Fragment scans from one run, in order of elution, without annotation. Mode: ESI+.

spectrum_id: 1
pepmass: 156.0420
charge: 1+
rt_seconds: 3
mz_values: [72.938,74.097,90.948,108.959,113.964,114.965,115.964,130.063,131.974,132.976,156.042]
intensity_values: [29,15,11,2,45,4,5,13,27,2,100]

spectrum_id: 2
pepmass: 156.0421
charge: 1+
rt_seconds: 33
mz_values: [55.935,72.938,73.938,74.097,90.948,108.958,113.964,114.966,115.964,130.063,131.965,131.974,132.975,156.042]
intensity_values: [3,39,2,13,13,3,48,4,9,11,3,24,3,100]

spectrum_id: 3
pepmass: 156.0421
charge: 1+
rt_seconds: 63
mz_values: [72.938,74.097,74.938,90.948,108.959,113.964,114.966,115.964,130.063,131.974,132.976,156.042]
intensity_values: [40,15,3,19,6,64,4,12,13,37,3,100]

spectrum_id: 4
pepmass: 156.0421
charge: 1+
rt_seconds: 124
mz_values: [55.935,72.938,74.097,74.938,90.948,108.959,113.964,114.967,115.964,130.063,131.974,132.977,133.975,156.042]
intensity_values: [2,34,14,3,17,4,47,4,8,13,29,3,5,100]

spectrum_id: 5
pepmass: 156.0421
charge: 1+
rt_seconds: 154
mz_values: [72.938,74.097,90.948,108.959,113.964,114.965,115.965,130.063,131.974,132.975,133.974,156.042]
intensity_values: [53,17,19,6,72,3,10,9,47,5,5,100]

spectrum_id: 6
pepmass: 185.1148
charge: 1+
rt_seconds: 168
mz_values: [73.981,84.960,102.970,127.084,143.997,151.969,162.007,185.115]
intensity_values: [7,100,17,8,7,7,25,32]

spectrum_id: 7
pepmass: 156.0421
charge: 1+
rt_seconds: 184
mz_values: [72.938,73.938,74.097,74.938,90.948,108.959,113.964,114.966,115.964,130.063,131.974,132.976,133.975,156.042]
intensity_values: [60,4,18,4,22,7,80,7,15,12,51,4,6,100]

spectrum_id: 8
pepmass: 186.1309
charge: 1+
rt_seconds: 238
mz_values: [61.011,62.991,74.097,75.027,79.022,81.001,84.960,93.037,94.962,95.016,135.007,141.987,145.105,163.115]
intensity_values: [25,13,12,13,63,14,33,57,11,34,20,12,17,100]

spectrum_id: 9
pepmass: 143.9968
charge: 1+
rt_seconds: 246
mz_values: [79.018,84.960,88.024,97.008,102.971,120.024,120.981,121.966,122.019]
intensity_values: [8,58,10,12,16,13,8,8,100]

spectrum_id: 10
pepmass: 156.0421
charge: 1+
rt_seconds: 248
mz_values: [72.938,74.097,90.948,108.958,113.964,114.966,115.964,130.063,131.974,132.976,133.975,156.042]
intensity_values: [65,15,30,9,92,9,15,12,62,7,7,100]

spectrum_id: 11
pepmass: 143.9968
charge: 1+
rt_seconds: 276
mz_values: [56.966,79.018,84.960,88.024,97.008,102.971,120.024,120.981,121.966,122.019]
intensity_values: [6,16,65,16,11,18,12,8,9,100]

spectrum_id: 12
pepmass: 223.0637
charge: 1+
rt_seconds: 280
mz_values: [123.080,176.980,177.790,199.997,200.971,207.030,223.064]
intensity_values: [11,73,11,100,11,15,93]

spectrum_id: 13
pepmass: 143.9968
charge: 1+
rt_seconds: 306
mz_values: [56.966,79.018,84.960,88.024,97.008,102.971,120.024,120.981,121.966,122.019,134.012]
intensity_values: [8,26,77,26,11,25,10,13,10,100,5]

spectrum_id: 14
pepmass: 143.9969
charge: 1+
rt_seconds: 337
mz_values: [56.966,70.013,79.018,84.960,88.024,97.008,102.971,120.024,120.981,121.966,122.019,134.013]
intensity_values: [7,4,50,100,44,12,23,9,15,21,98,7]

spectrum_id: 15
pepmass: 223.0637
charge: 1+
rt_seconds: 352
mz_values: [61.092,94.006,155.974,176.980,194.992,199.996,223.063]
intensity_values: [20,23,32,81,37,100,36]

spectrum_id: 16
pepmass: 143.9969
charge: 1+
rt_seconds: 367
mz_values: [56.966,60.958,62.930,70.013,79.018,84.960,88.024,97.029,102.971,120.024,120.981,121.966,122.019,134.012]
intensity_values: [17,6,5,11,88,100,83,5,27,7,14,30,69,7]

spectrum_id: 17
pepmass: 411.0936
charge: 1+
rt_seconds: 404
mz_values: [53.970,63.996,116.969,337.791,378.866,411.092]
intensity_values: [5,7,8,7,8,100]

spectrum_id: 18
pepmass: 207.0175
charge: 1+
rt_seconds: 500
mz_values: [115.964,116.972,133.975,156.991,165.113,165.991,184.002]
intensity_values: [100,5,50,8,6,5,16]

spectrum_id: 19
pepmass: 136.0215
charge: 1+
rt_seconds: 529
mz_values: [91.055,95.061,96.068,107.085,108.081,109.076,136.022]
intensity_values: [4,6,4,6,4,9,100]

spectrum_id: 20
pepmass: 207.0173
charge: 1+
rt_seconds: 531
mz_values: [115.964,116.972,133.975,156.991,165.114,165.990,184.001]
intensity_values: [100,4,48,7,9,6,19]

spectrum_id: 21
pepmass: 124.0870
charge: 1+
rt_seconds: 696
mz_values: [83.061,124.087]
intensity_values: [6,100]

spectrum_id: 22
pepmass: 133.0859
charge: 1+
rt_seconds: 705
mz_values: [53.919,62.930,64.928,86.097,89.002,89.060,98.008,100.014,116.858,117.013,117.959,123.965]
intensity_values: [7,8,97,9,41,94,57,9,8,9,17,100]

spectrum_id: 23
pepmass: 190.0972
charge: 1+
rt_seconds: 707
mz_values: [54.031,66.035,107.061,108.081,125.071,132.987,148.087,149.071,149.082,149.108,150.066,172.087,173.082,190.095]
intensity_values: [4,5,43,4,4,11,61,18,15,7,6,38,9,100]

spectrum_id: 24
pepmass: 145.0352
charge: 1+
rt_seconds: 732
mz_values: [84.960,97.008,121.966,122.019,145.035]
intensity_values: [11,8,12,100,5]

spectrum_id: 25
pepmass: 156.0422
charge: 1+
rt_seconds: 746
mz_values: [72.938,74.097,90.948,108.959,113.964,114.966,115.964,130.063,131.974,132.976,133.974,156.042]
intensity_values: [75,13,32,9,100,8,11,9,64,6,6,73]

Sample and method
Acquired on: Q Exactive
Sample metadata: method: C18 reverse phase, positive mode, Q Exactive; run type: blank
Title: ONR Primary - Stool and Plasma
